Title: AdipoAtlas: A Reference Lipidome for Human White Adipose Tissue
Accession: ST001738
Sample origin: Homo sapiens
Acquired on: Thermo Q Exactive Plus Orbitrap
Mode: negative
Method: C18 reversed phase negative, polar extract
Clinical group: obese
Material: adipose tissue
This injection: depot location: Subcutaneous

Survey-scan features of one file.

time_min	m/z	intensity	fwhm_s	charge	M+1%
1.23	137.024	1.5e5	13	-	-
1.23	407.208	7.7e4	10	-	-
1.23	168.030	6.0e4	13	-	-
1.23	367.158	5.1e4	17	-	-
1.23	273.134	3.3e4	16	-	-
1.23	201.113	2.7e5	14	1	14
1.23	157.087	2.3e5	14	1	10
1.23	189.113	2.2e5	10	1	12
1.23	165.068	1.5e5	15	-	-
1.23	213.113	1.0e5	14	-	-
1.23	275.072	3.3e4	8	-	-
1.24	241.145	7.7e4	11	-	-
1.24	176.962	4.3e4	4	-	-
1.24	194.987	3.5e4	11	-	-
1.25	183.103	2.5e5	12	1	15
1.25	211.098	7.7e4	18	-	-
1.25	229.144	7.5e4	9	-	-
1.25	422.957	7.0e4	7	-	-
1.25	424.955	5.3e4	7	-	-
1.26	209.039	2.8e5	10	1	11
1.26	225.113	8.7e4	13	-	-
1.26	209.095	8.5e4	13	-	-
1.26	215.129	8.3e4	21	-	-
1.26	193.050	5.2e4	11	-	-
1.26	228.160	5.2e4	9	-	-
1.26	369.174	4.7e4	10	-	-
1.26	252.073	4.6e4	11	-	-
1.26	306.938	3.9e4	9	-	-
1.26	439.888	3.4e4	21	-	-
1.27	227.129	9.7e4	15	-	-
1.27	160.976	3.4e4	15	-	-
1.28	213.074	1.5e5	9	-	-
1.28	203.129	7.3e4	21	-	-
1.29	362.826	4.7e4	7	-	-
1.29	189.017	4.0e4	10	-	-
1.29	190.051	3.5e4	12	-	-
1.30	228.010	5.7e4	6	-	-
1.30	239.129	5.3e4	17	-	-
1.30	245.012	3.3e4	8	-	-
1.30	138.020	6.3e5	11	1	7
1.30	150.002	1.2e5	11	-	-
1.30	360.828	9.6e4	7	-	-
1.30	310.164	7.9e4	10	1	18
1.30	358.831	6.8e4	7	-	-
1.30	122.033	6.4e4	17	-	-
1.30	209.085	6.0e4	7	-	-
1.30	342.174	4.8e4	7	-	-
1.30	182.021	4.1e4	15	-	-
1.30	255.124	3.5e4	17	-	-
1.31	160.106	4.1e4	21	-	-
1.31	156.066	4.1e4	11	-	-
1.32	185.118	1.4e5	16	-	-
1.34	173.118	3.6e5	12	1	12
1.34	197.118	4.6e4	15	-	-
1.34	320.953	4.2e4	9	-	-
1.35	159.103	4.1e5	22	-	-
1.35	540.821	3.9e4	21	-	-
1.36	102.949	4.0e5	135	-	-
1.36	223.055	2.9e5	10	1	13
1.36	199.899	8.5e4	48	-	-
1.36	263.877	6.5e4	10	-	-
1.36	147.939	3.5e4	37	-	-
1.36	265.875	3.3e4	9	-	-
1.37	310.992	1.8e5	8	1	12
1.37	162.026	1.4e5	5	-	-
1.37	123.902	1.2e5	56	-	-
1.37	144.943	7.7e4	126	-	-
1.37	103.920	7.6e4	94	-	-
1.37	308.864	4.4e4	45	-	-
1.37	353.161	4.3e4	9	-	-
1.37	398.862	3.4e4	10	-	-
1.38	300.963	7.7e5	9	1	13
1.38	152.035	2.2e5	10	-	-
1.38	165.979	1.8e5	11	-	-
1.38	304.959	1.2e5	8	-	-
1.38	269.001	8.5e4	10	-	-
1.38	141.092	7.9e4	13	-	-
1.38	125.097	7.8e4	19	-	-
1.38	180.982	5.3e4	51	-	-
1.38	400.859	4.5e4	8	-	-
1.38	187.929	3.9e4	52	-	-
1.38	143.939	3.3e4	33	-	-
1.39	159.887	5.9e4	13	-	-
1.39	434.865	3.9e4	9	-	-
1.40	146.939	1.1e6	80	-	-
1.40	267.002	2.1e5	9	-	-
1.40	336.859	9.2e4	48	-	-
1.40	472.834	7.0e4	21	-	-
1.40	253.145	5.4e4	15	-	-
1.40	375.843	5.1e4	47	-	-
1.40	269.139	3.4e4	31	-	-
1.41	169.087	2.4e5	22	-	-
1.41	205.061	1.6e5	9	1	13
1.41	145.931	4.9e4	36	-	-
1.41	329.233	4.3e4	10	-	-
1.42	307.856	7.5e4	94	-	-
1.43	171.103	3.9e5	21	-	-
1.43	199.134	1.8e5	8	-	-
1.43	179.936	3.6e4	57	-	-
1.44	237.070	4.9e5	10	1	12
1.45	197.902	2.4e5	48	-	-
1.45	129.936	1.5e5	74	-	-
1.45	189.871	6.9e4	49	-	-
1.45	336.967	4.5e4	11	-	-
1.45	145.942	4.2e4	139	-	-
1.45	443.831	4.2e4	53	-	-
1.45	172.106	3.8e4	18	-	-
1.46	227.894	1.9e5	50	-	-
1.46	217.144	6.4e4	11	-	-
1.46	148.939	4.2e4	193	-	-
1.46	135.902	4.0e4	46	-	-
1.47	127.870	2.2e5	51	-	-
1.47	334.969	6.6e4	10	-	-
1.47	249.153	4.4e4	10	-	-
1.48	300.031	3.4e4	10	-	-
1.49	125.873	3.4e5	51	-	-
1.49	187.134	1.1e5	22	1	14
1.49	213.873	6.1e4	42	-	-
1.49	115.076	4.3e4	10	-	-
1.49	129.867	4.1e4	43	-	-
1.50	280.192	7.7e4	18	-	-
1.51	207.931	4.7e5	102	-	-
1.51	163.941	6.3e4	70	-	-
1.51	119.907	5.6e4	58	-	-
1.51	125.899	4.2e4	49	-	-
1.51	223.902	4.0e4	43	-	-
1.52	221.842	3.7e4	48	-	-
1.55	113.926	3.9e4	50	-	-
1.55	163.897	1.1e5	62	-	-
1.56	144.923	1.8e5	86	-	-
1.56	192.929	1.3e5	244	-	-
1.56	166.051	9.5e4	11	-	-
1.56	298.202	3.6e4	17	-	-
1.56	136.892	3.4e4	49	-	-
1.56	357.057	3.4e4	13	-	-
1.57	169.833	5.7e4	79	-	-
1.57	199.851	3.5e4	29	-	-
1.58	114.934	8.7e4	70	-	-
1.59	176.962	6.2e4	193	-	-
1.60	115.921	8.9e5	547	-	-
1.60	150.983	2.4e5	182	-	-
1.60	134.895	9.7e4	59	-	-
1.60	174.926	5.4e4	52	-	-
1.61	173.926	4.2e5	77	-	-
1.61	117.929	2.1e5	78	-	-
1.61	211.088	1.8e5	14	-	-
1.61	289.069	1.1e5	13	1	18
1.62	256.955	1.6e5	253	-	-
1.62	118.927	6.1e4	64	-	-
1.62	122.894	4.7e4	47	-	-
1.62	215.868	7.2e5	54	-	-
1.62	217.865	4.9e5	54	1	3
1.62	134.988	8.5e4	128	-	-
1.62	290.197	7.4e4	15	-	-
1.62	257.093	5.2e4	13	-	-
1.63	225.897	5.6e5	51	1	4
1.63	297.107	2.7e5	12	1	21
1.63	211.134	7.8e4	13	-	-
1.63	152.978	5.9e4	131	-	-
1.63	288.937	4.9e4	19	-	-
1.63	395.005	3.5e4	11	-	-
1.64	272.187	4.4e4	16	-	-
1.65	235.926	6.4e5	122	-	-
1.65	339.074	6.0e4	11	-	-
1.66	210.950	3.7e4	40	-	-
1.67	146.923	1.1e5	45	-	-
1.68	196.885	5.7e4	126	-	-
1.68	148.919	4.4e4	121	-	-
1.68	187.874	1.1e5	48	-	-
1.69	153.912	3.8e4	47	-	-
1.70	236.078	1.1e5	12	-	-
1.70	229.874	7.6e4	89	-	-
1.70	207.976	7.6e4	120	-	-
1.70	233.931	5.1e4	56	-	-
1.74	338.859	5.6e4	94	-	-
1.75	184.916	4.4e4	54	-	-
1.76	173.118	3.4e5	12	-	-
1.76	229.144	7.6e4	12	-	-
1.76	194.924	5.2e4	204	-	-
1.76	264.872	3.6e4	55	-	-
1.77	213.150	3.4e4	29	-	-
1.78	371.901	5.8e4	239	-	-
1.78	163.847	5.7e4	41	-	-
1.78	239.903	5.3e4	84	-	-
1.78	193.087	5.3e4	13	-	-
1.78	205.936	4.0e4	43	-	-
1.79	205.840	3.0e5	45	-	-
1.79	219.862	8.5e4	45	-	-
1.79	187.942	8.0e4	226	-	-
1.79	253.145	8.0e4	17	-	-
1.80	135.031	7.2e4	13	-	-
1.80	161.850	5.2e4	45	-	-
1.81	288.937	6.5e4	11	-	-
1.81	270.207	4.4e4	13	-	-
1.83	295.155	3.7e4	16	-	-
1.84	261.107	4.2e4	11	-	-
1.85	207.837	2.9e5	44	-	-
1.85	360.212	4.9e4	13	-	-
1.85	177.092	3.8e4	12	-	-
1.85	365.090	3.6e4	18	-	-
